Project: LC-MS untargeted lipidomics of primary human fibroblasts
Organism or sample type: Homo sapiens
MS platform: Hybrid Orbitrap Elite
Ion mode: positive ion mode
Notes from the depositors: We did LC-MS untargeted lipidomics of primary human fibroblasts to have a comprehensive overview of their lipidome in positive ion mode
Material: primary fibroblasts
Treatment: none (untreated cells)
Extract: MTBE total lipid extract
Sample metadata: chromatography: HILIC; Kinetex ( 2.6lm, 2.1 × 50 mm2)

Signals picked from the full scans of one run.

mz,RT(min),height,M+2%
317.193,6.97,1.8e4,-
359.204,6.97,1.2e4,-
400.071,6.97,1.2e4,-
477.368,6.97,1.0e4,-
347.183,6.97,9.8e3,-
338.233,6.97,9.4e3,-
228.269,6.97,8.0e3,-
686.200,6.97,7.5e3,-
329.194,6.97,7.0e3,-
610.624,6.97,6.8e3,-
437.345,6.97,6.6e3,-
216.038,6.97,6.0e3,-
520.436,6.97,5.9e3,-
388.254,6.97,5.2e3,-
382.280,6.97,5.0e3,-
399.322,6.97,5.0e3,-
375.236,6.97,4.7e3,-
500.467,6.97,4.4e3,-
989.994,6.97,3.9e3,-
325.220,6.97,3.7e3,-
372.311,6.99,9.6e3,-
310.259,6.99,7.9e3,-
416.337,6.99,7.1e3,-
215.126,6.99,5.0e3,-
513.398,6.99,3.9e3,-
494.811,7.00,1.6e4,-
416.232,7.00,1.6e4,-
233.065,7.00,1.4e4,-
223.169,7.00,1.1e4,-
214.040,7.00,9.4e3,-
242.072,7.00,6.3e3,-
382.316,7.00,6.0e3,-
351.250,7.00,5.9e3,-
328.248,7.00,5.1e3,-
303.178,7.00,4.5e3,-
366.285,7.00,3.9e3,-
280.264,7.01,7.9e3,-
402.094,7.01,7.6e3,-
383.279,7.01,6.3e3,-
485.358,7.01,5.0e3,-
442.316,7.01,4.5e3,-
805.564,7.01,4.2e3,-
512.431,7.01,3.7e3,-
478.352,7.03,5.7e3,-
556.384,7.03,5.6e3,-
340.233,7.03,5.4e3,-
472.436,7.03,5.3e3,-
372.274,7.03,5.2e3,-
570.436,7.03,4.9e3,-
474.342,7.03,4.9e3,-
221.075,7.04,5.8e3,-
948.968,7.04,4.7e3,-
483.379,7.04,4.7e3,-
333.300,7.04,4.4e3,-
442.400,7.06,6.4e3,-
297.243,7.06,5.8e3,-
403.325,7.06,5.5e3,-
614.426,7.06,5.3e3,-
628.442,7.06,4.5e3,-
533.279,7.06,4.1e3,-
1503.269,7.06,4.0e3,-
565.566,7.07,7.6e3,-
205.086,7.07,4.5e3,-
259.152,7.08,7.5e3,-
570.458,7.08,7.3e3,-
261.096,7.08,6.7e3,-
341.159,7.08,5.4e3,-
513.838,7.08,3.9e3,-
371.291,7.10,6.6e3,-
385.306,7.10,6.0e3,-
277.910,7.10,5.3e3,-
586.431,7.10,5.2e3,-
558.400,7.10,4.8e3,-
309.243,7.10,4.3e3,-
600.468,7.10,3.6e3,-
382.280,7.10,3.6e3,-
496.421,7.11,8.1e3,-
457.327,7.11,7.2e3,-
400.097,7.11,6.7e3,-
341.269,7.11,4.8e3,-
244.191,7.11,4.5e3,-
516.353,7.11,4.2e3,-
402.321,7.12,1.1e4,-
751.562,7.12,8.9e3,-
279.180,7.12,8.6e3,-
289.085,7.12,5.1e3,-
310.259,7.12,4.5e3,-
240.181,7.14,1.2e4,-
206.243,7.14,9.5e3,-
452.395,7.14,6.9e3,-
209.139,7.14,6.5e3,-
367.281,7.14,6.2e3,-
308.243,7.14,4.7e3,-
483.343,7.14,4.5e3,-
397.295,7.14,3.8e3,-
223.169,7.15,6.8e3,-
540.447,7.15,6.2e3,-
332.280,7.15,4.8e3,-
249.185,7.15,3.9e3,-
488.358,7.16,7.2e3,-
498.415,7.16,7.2e3,-
402.285,7.16,6.6e3,-
360.275,7.16,6.5e3,-
544.384,7.16,5.9e3,-
907.260,7.16,4.5e3,-
413.301,7.16,4.4e3,-
280.212,7.16,4.4e3,-
290.284,7.16,4.2e3,-
366.228,7.16,4.1e3,-
306.135,7.18,6.0e3,-
220.206,7.18,5.0e3,-
1146.339,7.18,4.2e3,-
354.228,7.18,4.2e3,-
760.219,7.19,7.7e3,-
330.264,7.19,7.6e3,-
252.189,7.19,5.6e3,-
224.186,7.19,4.7e3,-
542.369,7.19,4.4e3,-
598.467,7.19,4.1e3,-
363.252,7.19,4.1e3,-
270.279,7.19,3.5e3,-
430.389,7.21,6.8e3,-
472.436,7.21,5.4e3,-
368.243,7.21,4.5e3,-
413.266,7.21,3.6e3,-
456.332,7.22,6.8e3,-
654.457,7.22,5.4e3,-
347.183,7.23,1.5e4,-
416.233,7.23,1.4e4,-
317.194,7.23,1.4e4,-
354.249,7.23,1.3e4,-
389.251,7.23,1.2e4,-
385.061,7.23,1.1e4,-
360.170,7.23,7.9e3,-
364.342,7.23,6.1e3,-
596.452,7.23,6.0e3,-
289.141,7.23,5.6e3,-
427.317,7.23,5.5e3,-
636.592,7.23,4.7e3,-
527.369,7.23,4.2e3,-
363.293,7.25,1.2e4,-
710.518,7.25,8.0e3,-
244.191,7.25,5.5e3,-
269.211,7.25,5.2e3,-
295.231,7.25,4.4e3,-
405.224,7.25,4.2e3,-
566.570,7.25,3.9e3,-
558.400,7.26,5.2e3,-
338.217,7.26,4.8e3,-
227.128,7.26,4.2e3,-
228.232,7.26,4.1e3,-
487.382,7.26,3.7e3,-
907.259,7.27,4.7e3,-
600.468,7.29,8.6e3,-
346.137,7.29,8.3e3,-
242.072,7.29,7.7e3,-
451.099,7.29,7.1e3,-
378.358,7.29,6.5e3,-
328.285,7.29,6.4e3,-
282.228,7.29,5.8e3,-
586.395,7.29,5.5e3,-
372.275,7.29,5.0e3,-
249.170,7.29,3.4e3,-
354.285,7.30,8.7e3,-
340.212,7.30,5.3e3,-
277.143,7.30,4.9e3,-
312.238,7.32,7.2e3,-
283.175,7.32,5.9e3,-
457.327,7.32,5.4e3,-
385.306,7.32,5.2e3,-
216.038,7.32,5.1e3,-
248.238,7.32,5.0e3,-
421.346,7.32,4.4e3,-
214.040,7.33,1.9e4,-
313.127,7.33,1.6e4,-
285.096,7.33,1.6e4,-
259.098,7.33,1.5e4,-
338.150,7.33,1.4e4,-
326.378,7.33,1.2e4,-
315.178,7.33,1.1e4,-
297.114,7.33,9.9e3,-
270.208,7.33,7.4e3,-
279.090,7.33,7.2e3,-
471.343,7.33,4.9e3,-
724.534,7.33,4.4e3,-
309.243,7.33,4.0e3,-
301.008,7.33,4.0e3,-
506.420,7.34,8.7e3,-
542.369,7.34,7.3e3,-
252.189,7.34,7.0e3,-
443.356,7.34,4.9e3,-
513.838,7.34,3.5e3,-
614.483,7.36,7.5e3,-
512.431,7.36,4.9e3,-
572.416,7.36,4.8e3,-
238.217,7.36,4.4e3,-
546.399,7.36,3.7e3,-
570.457,7.37,8.4e3,-
367.269,7.37,7.2e3,-
644.494,7.37,5.6e3,-
